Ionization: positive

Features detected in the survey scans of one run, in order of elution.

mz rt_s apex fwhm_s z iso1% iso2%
353.267 679 3.5e1 5 - - -
113.012 679 1.6e1 10 - - -
186.960 680 5.2e1 5 - - -
497.293 681 9.1e0 6 - - -
112.516 681 2.0e1 13 - - -
1015.023 681 1.2e1 4 - - -
115.967 682 2.7e1 6 - - -
1358.069 682 8.1e0 4 - - -
156.993 682 1.2e1 3 - - -
158.002 683 1.2e1 6 - - -
140.986 683 2.7e1 7 - - -
101.071 683 1.5e1 12 - - -
315.236 683 1.0e1 4 - - -
336.254 684 1.2e1 5 - - -
165.978 684 1.2e1 4 - - -
145.927 684 9.1e0 3 - - -
138.965 684 9.1e0 4 - - -
186.956 684 3.7e1 2 - - -
482.318 684 1.1e1 7 - - -
259.203 685 1.9e1 5 - - -
100.009 685 1.6e1 10 - - -
559.164 685 2.1e1 4 - - -
489.245 686 1.8e1 8 - - -
632.200 686 1.7e1 5 - - -
229.046 686 1.4e1 5 - - -
141.960 687 4.7e1 3 - - -
335.252 687 5.1e1 7 - - -
186.958 687 4.6e1 2 - - -
561.161 687 2.3e1 3 - - -
635.205 687 1.9e1 5 - - -
839.493 688 8.1e0 3 - - -
278.619 689 1.2e1 6 - - -
114.973 689 9.1e0 5 - - -
488.244 690 4.2e1 10 - - -
452.235 690 3.3e1 6 - - -
500.267 690 1.9e1 2 - - -
507.263 690 1.9e1 5 - - -
144.979 690 1.5e1 3 - - -
142.989 690 1.5e1 3 - - -
542.314 690 5.6e1 13 - - -
140.993 690 2.0e1 6 - - -
412.195 691 2.4e1 5 - - -
558.169 691 2.9e1 7 - - -
115.964 691 2.8e1 6 - - -
580.266 691 1.9e1 6 - - -
143.959 692 3.5e1 16 - - -
568.230 692 2.2e1 3 - - -
139.989 692 4.2e1 7 - - -
596.305 693 1.6e1 8 - - -
243.879 693 1.2e1 4 - - -
505.254 693 2.5e1 4 - - -
538.291 694 5.4e1 3 - - -
335.253 694 5.4e1 7 - - -
157.078 694 1.4e1 4 - - -
573.226 694 9.1e0 4 - - -
354.275 694 3.3e1 4 - - -
559.172 694 1.5e1 4 - - -
113.012 694 1.5e1 5 - - -
117.957 694 1.2e1 11 - - -
982.512 694 1.0e1 3 - - -
114.964 694 8.1e0 4 - - -
515.316 695 1.0e1 7 - - -
333.242 695 6.4e1 3 - - -
261.217 695 3.1e1 15 - - -
480.296 695 2.4e1 3 - - -
576.277 695 8.1e0 3 - - -
141.959 696 6.1e1 6 - - -
111.978 696 2.0e1 4 - - -
497.308 696 1.7e1 4 - - -
542.307 696 4.7e1 6 - - -
144.976 696 9.1e0 8 - - -
288.120 696 9.1e0 4 - - -
460.275 697 1.0e1 3 - - -
412.209 698 1.8e1 5 - - -
288.631 698 1.7e1 4 - - -
523.191 698 9.1e0 3 - - -
130.965 698 2.7e1 24 - - -
619.257 698 2.5e1 13 - - -
169.974 698 1.2e1 8 - - -
165.981 699 1.7e1 9 - - -
112.514 699 1.6e1 15 - - -
117.958 699 9.4e0 4 - - -
186.957 699 3.7e1 4 - - -
153.975 700 1.4e1 3 - - -
635.202 700 2.4e1 4 - - -
101.506 700 9.1e0 7 - - -
354.270 701 3.3e1 6 - - -
580.287 701 2.2e1 15 - - -
497.308 701 1.2e1 4 - - -
114.969 702 1.1e1 10 - - -
140.996 702 2.2e1 6 - - -
223.983 702 1.1e1 7 - - -
113.013 703 1.9e1 13 - - -
533.353 703 1.2e1 4 - - -
165.985 704 2.1e1 4 - - -
144.981 704 1.3e1 9 - - -
117.953 704 1.0e1 5 - - -
279.227 705 3.7e1 6 - - -
243.881 705 1.9e1 11 - - -
172.965 706 9.1e0 5 - - -
